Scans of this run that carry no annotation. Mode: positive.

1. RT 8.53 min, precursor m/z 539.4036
523.4090 : 100;
379.3135 : 42;
524.4073 : 26;
211.1276 : 22;
214.9872 : 21;
282.2789 : 20;
153.0034 : 19;
137.0078 : 19;
380.3155 : 14;
537.3448 : 13;
216.9839 : 11;
198.9741 : 11;
525.4031 : 9;
171.0139 : 8;
121.0162 : 8;
285.0078 : 8;
536.3941 : 8;
497.3781 : 7;
215.9852 : 7;
207.0330 : 7;
221.1051 : 7;
230.9794 : 6;
299.0602 : 6;
355.0724 : 6;
196.9743 : 6;
212.1298 : 6;
202.9718 : 5;
263.1011 : 5

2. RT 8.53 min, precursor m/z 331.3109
121.0139 : 100;
137.0075 : 53;
153.0034 : 40;
171.0138 : 21;
118.9977 : 15;
139.0042 : 14;
123.0111 : 13;
155.0182 : 13;
122.0160 : 13;
157.0035 : 10;
77.0040 : 10;
104.9833 : 10;
122.9920 : 7;
138.0082 : 7;
198.9943 : 6;
119.9986 : 5;
113.0776 : 5;
61.0111 : 5;
164.9850 : 5;
120.9921 : 4;
63.0094 : 4;
89.9917 : 3

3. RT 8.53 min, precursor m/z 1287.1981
643.5850 : 100;
644.5867 : 45;
937.8599 : 23;
938.8631 : 21;
625.5775 : 18;
645.5862 : 16;
939.8623 : 10;
626.5750 : 7;
646.5864 : 6;
1250.1455 : 5;
641.4851 : 5;
1252.1364 : 4;
627.5807 : 4;
1251.1500 : 4;
810.6578 : 3;
940.8566 : 3;
809.6718 : 3

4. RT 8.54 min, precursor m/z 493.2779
137.0086 : 100;
121.0139 : 99;
153.0037 : 70;
171.0141 : 46;
221.1016 : 33;
203.0916 : 27;
239.1138 : 27;
155.0192 : 23;
139.0049 : 22;
205.1066 : 22;
238.9677 : 22;
256.9795 : 21;
389.2889 : 17;
118.9982 : 16;
240.9477 : 16;
223.1187 : 15;
224.9525 : 14;
371.2774 : 12;
242.9613 : 12;
155.0011 : 11;
390.2916 : 10;
175.0616 : 10;
189.0760 : 9;
173.0099 : 9;
433.2967 : 9;
254.9995 : 9;
123.0112 : 9;
239.0037 : 8

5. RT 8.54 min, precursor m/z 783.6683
475.3971 : 100;
307.2125 : 89;
457.3893 : 48;
601.4832 : 41;
289.2030 : 35;
194.9955 : 35;
476.4011 : 34;
767.6147 : 32;
308.2122 : 31;
179.0011 : 30;
473.2899 : 27;
497.3730 : 24;
433.2985 : 24;
449.2942 : 23;
281.1038 : 22;
781.5224 : 21;
768.6196 : 21;
229.0013 : 20;
602.4775 : 18;
205.1053 : 17;
477.4013 : 17;
781.1882 : 17;
223.1212 : 16;
213.0047 : 16;
450.2979 : 14;
458.3893 : 13;
210.9907 : 11;
239.1162 : 11

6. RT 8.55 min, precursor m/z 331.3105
121.0140 : 100;
137.0094 : 86;
153.0040 : 31;
171.0128 : 28;
118.9979 : 19;
122.0132 : 15;
123.0091 : 14;
138.0099 : 11;
155.0186 : 10;
104.9826 : 7;
139.0060 : 6;
154.0050 : 6;
157.0096 : 5;
239.1161 : 5;
77.0056 : 4;
119.9992 : 4;
164.9862 : 4;
61.0102 : 3;
172.0187 : 3;
81.0694 : 3;
205.1025 : 3

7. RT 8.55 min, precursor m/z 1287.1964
643.5838 : 100;
644.5886 : 48;
937.8575 : 28;
938.8579 : 21;
645.5863 : 19;
625.5755 : 16;
939.8572 : 8;
626.5814 : 6;
1250.1356 : 6;
641.4742 : 6;
1251.1376 : 5;
646.5861 : 5;
940.8568 : 4;
1252.1316 : 4;
809.6685 : 3

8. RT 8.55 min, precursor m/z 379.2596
193.0532 : 100;
209.0484 : 86;
179.0010 : 44;
194.0529 : 22;
210.0508 : 20;
164.9861 : 19;
194.9967 : 18;
197.0114 : 15;
73.0474 : 14;
180.0025 : 13;
180.9835 : 12;
213.0093 : 12;
193.0204 : 12;
214.9881 : 8;
211.0626 : 8;
133.0121 : 7;
293.1396 : 6;
199.0104 : 6;
209.0066 : 6;
194.0143 : 6;
153.0063 : 6;
74.0585 : 5;
211.0300 : 5;
229.0023 : 5;
210.9950 : 5;
123.0401 : 4;
231.0149 : 4;
212.0492 : 4

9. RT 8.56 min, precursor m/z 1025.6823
551.2658 : 100;
552.2653 : 42;
553.2634 : 33;
535.3666 : 11;
525.3359 : 11;
554.2646 : 9;
511.3602 : 8;
539.3947 : 5;
533.3837 : 4;
473.2901 : 4;
527.3500 : 4;
549.2540 : 4;
536.3669 : 4

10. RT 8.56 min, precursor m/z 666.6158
121.0138 : 100;
391.3044 : 83;
137.0087 : 78;
153.0040 : 61;
171.0140 : 52;
651.5178 : 30;
643.5878 : 29;
392.3070 : 28;
633.5065 : 26;
373.2949 : 22;
644.5833 : 20;
407.3018 : 20;
155.0185 : 18;
339.2361 : 14;
393.3013 : 13;
263.2357 : 13;
321.2241 : 12;
374.2943 : 12;
634.5075 : 12;
138.0085 : 11;
663.4878 : 11;
122.0172 : 10;
663.4482 : 9;
649.5071 : 9;
653.4377 : 8;
123.0116 : 8;
663.3651 : 8;
375.2913 : 8

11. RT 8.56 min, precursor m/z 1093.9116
601.4838 : 100;
433.2968 : 70;
602.4852 : 49;
603.4850 : 25;
434.2984 : 24;
435.2927 : 17;
641.4779 : 8;
769.6672 : 7;
473.2896 : 7;
845.6671 : 6;
1079.9124 : 5;
475.3980 : 5;
497.3777 : 5;
604.4826 : 4;
1080.8901 : 4;
551.2693 : 4;
1081.9100 : 4;
770.6830 : 3;
623.3026 : 3;
642.4781 : 3;
561.3071 : 3;
643.5948 : 3

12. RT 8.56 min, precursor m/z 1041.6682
511.3597 : 100;
551.2651 : 73;
512.3618 : 35;
513.3735 : 34;
552.2676 : 27;
433.2987 : 15;
553.2629 : 14;
514.3721 : 13;
573.3805 : 8;
497.3779 : 7;
554.2661 : 6;
434.2990 : 6;
525.3383 : 6;
515.3797 : 6;
550.2926 : 4;
549.2828 : 4;
572.3984 : 4;
571.3990 : 4;
553.3715 : 3;
527.3465 : 3

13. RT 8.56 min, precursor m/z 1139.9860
665.5674 : 100;
497.3806 : 82;
666.5715 : 51;
498.3842 : 25;
667.5698 : 18;
551.2644 : 10;
655.4512 : 9;
499.3793 : 8;
668.5732 : 7;
511.3565 : 6;
552.2690 : 6;
512.3653 : 5;
656.4604 : 4;
553.2653 : 3

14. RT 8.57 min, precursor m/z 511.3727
238.9678 : 100;
240.9482 : 91;
256.9791 : 85;
224.9518 : 79;
509.3430 : 58;
254.9630 : 57;
137.0084 : 34;
239.0038 : 34;
242.9617 : 28;
257.9779 : 27;
309.0430 : 26;
239.9689 : 25;
325.0420 : 22;
258.9754 : 21;
254.9972 : 20;
274.9884 : 17;
153.0035 : 17;
225.9522 : 15;
323.0955 : 14;
260.9750 : 14;
171.0163 : 14;
121.0140 : 13;
310.0486 : 13;
327.0524 : 13;
255.9659 : 12;
241.9481 : 12;
226.9487 : 12;
252.9831 : 12

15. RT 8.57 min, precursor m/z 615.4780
613.3701 : 100;
179.0016 : 83;
194.9967 : 51;
281.1042 : 43;
229.0015 : 40;
213.0065 : 40;
197.0110 : 36;
612.3607 : 35;
263.0932 : 30;
210.9926 : 24;
613.4507 : 24;
283.0873 : 21;
180.9795 : 21;
140.0686 : 20;
599.4308 : 20;
265.0759 : 16;
180.0020 : 15;
196.9783 : 15;
230.0028 : 13;
198.9907 : 13;
214.9851 : 13;
264.0942 : 12;
297.0990 : 12;
307.2143 : 11;
529.3484 : 9;
282.1058 : 8;
195.9947 : 8;
230.9932 : 6

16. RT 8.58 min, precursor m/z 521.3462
137.0089 : 100;
521.3425 : 66;
153.0042 : 52;
121.0136 : 37;
171.0139 : 33;
467.3372 : 27;
239.1153 : 24;
155.0191 : 24;
221.1035 : 21;
357.2234 : 18;
154.0035 : 17;
139.0041 : 16;
122.0154 : 15;
476.4011 : 13;
477.4052 : 12;
468.3423 : 12;
173.0130 : 11;
138.0103 : 11;
507.4146 : 11;
409.2870 : 11;
135.0401 : 10;
519.3826 : 10;
109.1000 : 10;
154.9755 : 10;
374.2992 : 9;
170.9685 : 9;
188.9779 : 9;
210.9902 : 9

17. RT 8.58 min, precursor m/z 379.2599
193.0533 : 100;
209.0480 : 80;
210.0503 : 23;
179.0011 : 22;
194.0537 : 16;
211.0571 : 16;
195.0513 : 15;
164.9866 : 15;
73.0477 : 13;
193.0164 : 11;
293.1385 : 10;
194.9997 : 9;
211.0282 : 9;
213.0044 : 8;
277.1442 : 7;
197.0103 : 6;
179.9995 : 6;
196.9914 : 6;
213.0595 : 5;
198.9924 : 5;
230.0012 : 5;
133.0112 : 4;
180.9829 : 4;
278.1468 : 4;
209.0102 : 3;
181.9848 : 3;
377.1313 : 3;
151.0262 : 3

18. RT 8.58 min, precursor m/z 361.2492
193.0533 : 100;
209.0487 : 71;
179.0013 : 45;
73.0468 : 43;
194.9961 : 25;
193.0181 : 25;
213.0060 : 18;
211.0276 : 17;
210.0489 : 16;
209.0113 : 14;
211.0614 : 11;
210.9911 : 11;
227.0207 : 10;
197.0128 : 10;
194.0507 : 9;
229.0045 : 8;
151.0247 : 8;
195.0520 : 6;
359.2150 : 5;
133.0166 : 5;
338.2285 : 5;
182.9703 : 4;
214.9866 : 4;
121.0141 : 4

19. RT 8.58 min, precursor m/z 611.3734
609.3356 : 100;
609.4296 : 64;
179.0011 : 60;
355.0680 : 46;
194.9962 : 37;
281.1055 : 32;
229.0018 : 32;
213.0076 : 30;
285.0087 : 28;
180.9817 : 24;
263.0937 : 24;
140.0688 : 24;
214.9865 : 23;
197.0128 : 22;
341.0173 : 20;
356.0723 : 17;
223.0625 : 17;
265.0735 : 16;
210.9951 : 13;
196.9858 : 12;
593.4808 : 12;
225.0430 : 12;
267.0007 : 11;
281.0609 : 11;
529.3553 : 11;
279.0876 : 10;
283.0845 : 10;
307.2158 : 10

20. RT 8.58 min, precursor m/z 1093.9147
601.4832 : 100;
433.2982 : 83;
602.4864 : 44;
434.2993 : 29;
603.4859 : 22;
435.2968 : 13;
641.4781 : 7;
473.2923 : 7;
845.6761 : 7;
604.4854 : 6;
436.3002 : 6;
642.4802 : 5;
1079.9054 : 5;
511.3625 : 5;
623.3020 : 4;
551.2695 : 4;
769.6685 : 4;
142.9483 : 4;
643.4828 : 4;
497.3764 : 3

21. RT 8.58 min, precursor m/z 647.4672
121.0138 : 100;
392.3083 : 50;
137.0089 : 48;
179.0006 : 46;
391.3027 : 42;
194.9965 : 40;
153.0027 : 33;
122.0134 : 32;
611.4304 : 32;
281.1044 : 31;
171.0134 : 29;
263.0934 : 28;
138.0084 : 24;
213.0055 : 22;
229.0003 : 21;
197.0103 : 21;
374.2970 : 19;
393.3069 : 19;
644.4119 : 17;
282.1066 : 17;
644.5927 : 17;
645.3924 : 15;
645.5792 : 14;
123.0121 : 12;
613.4286 : 12;
81.0703 : 12;
645.4882 : 12;
283.0841 : 12

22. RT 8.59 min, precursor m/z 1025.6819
551.2656 : 100;
552.2671 : 39;
553.2656 : 28;
525.3367 : 12;
535.3635 : 9;
511.3568 : 6;
554.2671 : 6;
536.3683 : 5;
549.2510 : 4;
539.3844 : 4;
526.3406 : 4;
555.2699 : 4

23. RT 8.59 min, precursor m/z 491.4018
137.0083 : 100;
121.0132 : 71;
153.0035 : 65;
171.0139 : 45;
221.1035 : 24;
239.1125 : 22;
155.0171 : 22;
139.0048 : 21;
223.1170 : 20;
203.0925 : 19;
205.1082 : 18;
118.9981 : 15;
155.0014 : 15;
179.0008 : 14;
154.0049 : 13;
238.9674 : 13;
138.0084 : 12;
256.9785 : 12;
224.9530 : 12;
389.2880 : 12;
489.2733 : 11;
173.0112 : 11;
172.0145 : 11;
240.9460 : 11;
239.0036 : 9;
194.9957 : 9;
254.9976 : 8;
488.2732 : 8

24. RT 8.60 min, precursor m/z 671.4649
669.4335 : 100;
137.0092 : 6;
668.4287 : 6;
407.3021 : 5;
651.5170 : 4;
153.0040 : 4;
321.2228 : 4;
633.5049 : 4;
653.4370 : 3;
171.0138 : 3

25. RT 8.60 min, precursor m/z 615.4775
613.3687 : 100;
179.0016 : 65;
194.9962 : 53;
281.1057 : 44;
197.0116 : 41;
612.3551 : 37;
229.0028 : 36;
213.0061 : 32;
263.0959 : 27;
283.0861 : 25;
210.9924 : 25;
214.9856 : 24;
140.0686 : 21;
600.4356 : 18;
180.0008 : 17;
599.4321 : 16;
180.9797 : 16;
196.9783 : 16;
297.0994 : 15;
265.0738 : 15;
612.4504 : 12;
195.9951 : 11;
264.0958 : 10;
282.1063 : 10;
529.3539 : 10;
198.9893 : 8;
230.0056 : 8;
281.0744 : 7

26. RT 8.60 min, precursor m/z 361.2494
209.0480 : 100;
193.0542 : 82;
179.0017 : 50;
211.0289 : 29;
73.0473 : 26;
194.9968 : 25;
229.0046 : 23;
194.0560 : 17;
197.0114 : 16;
210.0482 : 15;
193.0146 : 13;
213.0061 : 13;
210.9890 : 10;
195.0536 : 8;
209.0127 : 8;
151.0220 : 7;
180.9809 : 6;
137.0074 : 6;
180.0024 : 5;
277.1467 : 5;
133.0112 : 5;
196.9778 : 5;
192.9766 : 4;
153.0022 : 4;
212.0493 : 4;
214.9888 : 4;
194.0133 : 4

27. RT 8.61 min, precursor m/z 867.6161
865.5812 : 100;
511.3584 : 38;
864.5467 : 34;
863.5441 : 30;
327.2702 : 24;
395.2993 : 21;
473.2901 : 18;
391.3152 : 17;
433.2984 : 17;
392.3137 : 17;
513.3702 : 16;
534.2550 : 15;
533.2582 : 14;
377.2383 : 14;
434.2921 : 13;
527.3528 : 12;
539.1727 : 11;
373.2888 : 11;
846.6667 : 10;
845.6688 : 9;
419.3085 : 8;
535.2542 : 7;
512.3652 : 7;
389.2469 : 7;
497.3857 : 7;
389.3040 : 7;
593.4028 : 7;
864.6494 : 7

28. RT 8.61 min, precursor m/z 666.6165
391.3046 : 100;
137.0085 : 77;
121.0137 : 59;
153.0040 : 56;
643.5816 : 41;
171.0144 : 34;
651.5164 : 31;
633.5063 : 31;
373.2953 : 31;
339.2349 : 28;
407.3002 : 28;
644.5848 : 27;
392.3062 : 26;
321.2207 : 22;
155.0193 : 21;
389.2891 : 19;
663.4199 : 17;
634.5102 : 17;
649.4924 : 16;
652.5223 : 15;
664.4363 : 14;
393.3045 : 14;
653.4453 : 13;
138.0084 : 13;
625.5776 : 12;
663.4831 : 12;
374.2952 : 12;
140.0667 : 11

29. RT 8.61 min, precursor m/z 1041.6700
511.3600 : 100;
551.2648 : 66;
513.3712 : 37;
512.3624 : 35;
552.2693 : 27;
553.2679 : 17;
514.3704 : 13;
433.2964 : 11;
573.3770 : 7;
525.3389 : 6;
549.2853 : 5;
497.3781 : 5;
553.3646 : 5;
515.3770 : 4;
571.3923 : 4;
434.2996 : 4;
554.3643 : 3;
555.3893 : 3;
527.3527 : 3

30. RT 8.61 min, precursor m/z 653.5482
637.5378 : 100;
407.2988 : 85;
153.0042 : 73;
171.0134 : 69;
137.0089 : 69;
389.2901 : 48;
325.2553 : 42;
635.5215 : 35;
651.4421 : 30;
179.0029 : 28;
638.5400 : 27;
109.1019 : 26;
408.3082 : 24;
323.2427 : 23;
155.0178 : 15;
194.9940 : 14;
281.1049 : 14;
636.5266 : 13;
138.0084 : 13;
639.5405 : 13;
390.2858 : 12;
121.0147 : 11;
263.0935 : 10;
95.0856 : 10;
81.0713 : 10;
391.3000 : 9;
651.3409 : 9;
371.2771 : 9

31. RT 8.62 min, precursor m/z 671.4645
669.4348 : 100;
137.0091 : 6;
153.0040 : 6;
407.3009 : 5;
668.4264 : 5;
633.5035 : 4;
651.5168 : 3;
171.0148 : 3;
653.4410 : 3

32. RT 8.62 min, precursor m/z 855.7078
381.2973 : 100;
853.6127 : 42;
497.3786 : 27;
382.2989 : 25;
852.5979 : 20;
851.5960 : 15;
498.3824 : 15;
499.3827 : 6;
361.2391 : 6;
433.2973 : 5;
281.1030 : 4;
379.2543 : 4;
434.2970 : 4;
385.2346 : 3

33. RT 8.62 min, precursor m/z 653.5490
637.5370 : 100;
137.0083 : 86;
153.0038 : 74;
407.3005 : 63;
638.5418 : 50;
171.0143 : 41;
389.2892 : 40;
651.4388 : 38;
325.2599 : 31;
635.5219 : 29;
408.3027 : 19;
636.5245 : 18;
639.5383 : 16;
179.0018 : 15;
263.0939 : 15;
323.2407 : 13;
619.5199 : 13;
83.0849 : 11;
138.0087 : 11;
326.2556 : 11;
281.1066 : 11;
651.3552 : 11;
390.2879 : 11;
172.0142 : 11;
210.9913 : 10;
109.1020 : 10;
95.0853 : 9;
155.0212 : 9

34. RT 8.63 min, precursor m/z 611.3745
355.0707 : 100;
609.3390 : 91;
609.4314 : 63;
179.0023 : 59;
194.9955 : 52;
229.0016 : 36;
356.0719 : 32;
263.0929 : 31;
197.0123 : 29;
213.0073 : 29;
140.0702 : 28;
223.0655 : 25;
281.1078 : 23;
210.9901 : 20;
225.0458 : 20;
371.1013 : 17;
180.9836 : 16;
285.0087 : 16;
599.4337 : 16;
214.9869 : 14;
299.0617 : 14;
283.0842 : 14;
297.1028 : 14;
429.0885 : 14;
372.1018 : 11;
608.3909 : 11;
198.9927 : 11;
357.0716 : 11

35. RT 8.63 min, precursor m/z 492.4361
137.0086 : 100;
121.0139 : 69;
153.0043 : 57;
171.0137 : 40;
239.1119 : 24;
221.1034 : 22;
139.0050 : 21;
155.0188 : 19;
118.9981 : 19;
223.1182 : 15;
205.1075 : 15;
389.2892 : 15;
173.0109 : 14;
238.9684 : 14;
138.0096 : 13;
203.0916 : 13;
224.9530 : 13;
179.0009 : 12;
240.9474 : 11;
371.2779 : 10;
256.9776 : 9;
155.0000 : 9;
239.0031 : 8;
122.0136 : 8;
254.9619 : 7;
207.0867 : 7;
254.9989 : 7;
175.0592 : 7

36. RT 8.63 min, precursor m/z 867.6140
865.5757 : 100;
327.2709 : 33;
864.5475 : 26;
433.3001 : 25;
377.2344 : 20;
511.3578 : 20;
863.5433 : 17;
391.3045 : 13;
395.2928 : 12;
539.1697 : 12;
534.2546 : 12;
393.3047 : 9;
533.2648 : 9;
865.4669 : 9;
526.3303 : 9;
476.4040 : 9;
512.3719 : 8;
389.2878 : 7;
399.3162 : 7;
434.3099 : 7;
473.2849 : 7;
533.3566 : 7;
390.2805 : 6;
514.3717 : 6;
536.2625 : 6;
339.0970 : 6;
643.5952 : 6;
417.3008 : 6

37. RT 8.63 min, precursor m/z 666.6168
121.0136 : 100;
391.3054 : 70;
137.0084 : 67;
153.0040 : 62;
171.0151 : 34;
651.5154 : 29;
407.3015 : 28;
633.5077 : 27;
392.3059 : 25;
138.0088 : 17;
321.2224 : 17;
373.2931 : 16;
643.5848 : 16;
389.2904 : 14;
122.0150 : 14;
155.0168 : 14;
339.2334 : 12;
649.4981 : 12;
154.0056 : 11;
650.4969 : 9;
663.3981 : 9;
95.0852 : 8;
281.1125 : 8;
644.5895 : 8;
652.5165 : 8;
634.5105 : 8;
135.1173 : 8;
635.5198 : 8

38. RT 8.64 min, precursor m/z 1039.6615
511.3583 : 100;
551.2661 : 56;
512.3627 : 36;
552.2680 : 23;
513.3715 : 22;
433.2981 : 15;
553.2656 : 10;
549.2867 : 8;
514.3696 : 7;
434.3029 : 6;
525.3395 : 5;
497.3794 : 4;
515.3752 : 4;
550.2875 : 3

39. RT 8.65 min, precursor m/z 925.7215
433.2977 : 100;
434.2994 : 37;
435.2977 : 15;
473.2903 : 6;
436.2985 : 3

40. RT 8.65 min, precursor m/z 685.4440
683.4122 : 100;
353.2842 : 10;
137.0078 : 6;
682.3972 : 5;
391.3090 : 5;
407.3020 : 4;
121.0142 : 4;
354.2859 : 3;
643.5865 : 3;
644.5833 : 3;
649.5001 : 3

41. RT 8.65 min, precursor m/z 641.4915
121.0140 : 100;
137.0089 : 74;
391.3059 : 70;
153.0038 : 52;
171.0145 : 36;
373.2949 : 24;
639.4378 : 20;
601.4844 : 17;
179.0012 : 17;
194.9953 : 17;
392.3081 : 15;
263.0957 : 13;
602.4894 : 13;
155.0211 : 11;
407.2990 : 11;
281.1048 : 10;
625.5742 : 10;
122.0144 : 10;
390.2917 : 8;
389.2873 : 8;
638.4606 : 8;
197.0103 : 7;
213.0076 : 6;
229.0014 : 6;
639.5511 : 6;
154.0025 : 6;
374.2974 : 6;
180.0030 : 5

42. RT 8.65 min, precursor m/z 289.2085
137.0088 : 100;
121.0140 : 99;
153.0035 : 44;
118.9989 : 43;
171.0141 : 28;
155.0205 : 18;
104.9818 : 13;
138.0103 : 12;
122.0144 : 9;
123.0117 : 8;
122.9927 : 6;
139.0268 : 6;
138.9870 : 6;
75.0251 : 6;
157.0164 : 5;
173.0162 : 5;
154.0012 : 3;
172.9920 : 3;
172.0160 : 3

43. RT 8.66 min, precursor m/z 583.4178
581.3973 : 100;
77.0049 : 12;
171.0111 : 11;
565.4355 : 10;
567.4611 : 10;
95.0848 : 10;
567.4354 : 9;
581.2689 : 8;
284.1823 : 8;
341.0816 : 8;
239.1121 : 8;
263.0936 : 8;
153.0057 : 8;
99.0625 : 7;
197.9767 : 7;
563.3621 : 7;
233.1402 : 6;
313.2952 : 6;
581.3132 : 6;
137.0077 : 6;
265.1057 : 5;
422.3269 : 5;
409.2547 : 5;
266.1822 : 5;
566.4409 : 5;
91.0535 : 5;
129.1092 : 5;
141.0945 : 5

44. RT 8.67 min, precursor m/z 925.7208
433.2978 : 100;
434.2998 : 37;
435.2977 : 15;
473.2904 : 7

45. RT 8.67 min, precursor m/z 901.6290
433.2980 : 100;
434.2993 : 38;
435.2973 : 14;
497.3793 : 4;
436.2978 : 3

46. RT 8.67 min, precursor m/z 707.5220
705.5001 : 100;
704.4473 : 29;
691.5128 : 20;
325.0368 : 10;
692.5149 : 10;
194.9992 : 10;
339.0561 : 9;
256.9754 : 9;
705.2385 : 9;
307.2202 : 9

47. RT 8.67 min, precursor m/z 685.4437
683.4128 : 100;
353.2831 : 13;
682.3981 : 5;
391.3059 : 5;
354.2874 : 5;
407.2999 : 4;
643.5816 : 3;
137.0085 : 3

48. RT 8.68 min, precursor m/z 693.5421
691.5107 : 100;
690.4573 : 61;
691.4607 : 37;
339.0576 : 34;
425.1628 : 26;
677.5267 : 24;
409.1355 : 24;
691.3530 : 22;
341.0730 : 20;
678.5330 : 18;
673.4154 : 18;
137.0087 : 17;
281.1080 : 16;
674.4205 : 15;
675.4166 : 15;
111.1166 : 14;
263.0936 : 14;
255.9611 : 13;
411.1274 : 13;
325.0384 : 12;
339.2358 : 12;
407.2929 : 12;
426.1718 : 11;
679.3666 : 11;
256.9805 : 11;
410.1319 : 11;
89.0589 : 10;
337.1342 : 10

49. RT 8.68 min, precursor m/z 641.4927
121.0139 : 100;
137.0085 : 71;
391.3043 : 68;
153.0035 : 41;
171.0153 : 35;
373.2927 : 28;
179.0014 : 24;
194.9968 : 20;
392.3079 : 20;
601.4865 : 20;
639.4193 : 18;
155.0185 : 13;
625.5770 : 13;
229.0005 : 11;
263.0943 : 11;
281.1089 : 10;
407.3012 : 10;
197.0119 : 9;
122.0144 : 9;
638.4470 : 7;
602.4830 : 7;
210.9918 : 6;
389.2909 : 6;
213.0073 : 6;
138.0107 : 6;
123.0090 : 5;
339.2301 : 5;
139.0079 : 5

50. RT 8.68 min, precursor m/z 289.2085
121.0137 : 100;
137.0092 : 71;
118.9986 : 38;
153.0038 : 29;
155.0198 : 20;
122.9933 : 17;
104.9819 : 16;
171.0132 : 16;
122.0134 : 15;
138.9898 : 12;
123.0095 : 12;
138.0078 : 10;
156.9988 : 6;
105.9829 : 5;
139.0251 : 5;
154.0046 : 4;
139.9883 : 4;
156.0209 : 3;
154.9823 : 3

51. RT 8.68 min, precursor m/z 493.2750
137.0088 : 100;
121.0141 : 93;
153.0040 : 64;
171.0139 : 40;
238.9672 : 27;
205.1076 : 27;
221.1025 : 25;
240.9492 : 23;
239.1140 : 23;
224.9526 : 23;
155.0192 : 22;
256.9786 : 22;
242.9628 : 18;
118.9977 : 17;
139.0061 : 17;
203.0916 : 16;
223.1195 : 16;
389.2908 : 16;
122.0134 : 16;
138.0082 : 14;
179.0012 : 13;
194.9967 : 12;
254.9622 : 12;
239.0046 : 11;
433.2968 : 11;
371.2776 : 10;
173.0116 : 9;
155.0005 : 8

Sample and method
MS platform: maXis
Run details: run type: blank
Data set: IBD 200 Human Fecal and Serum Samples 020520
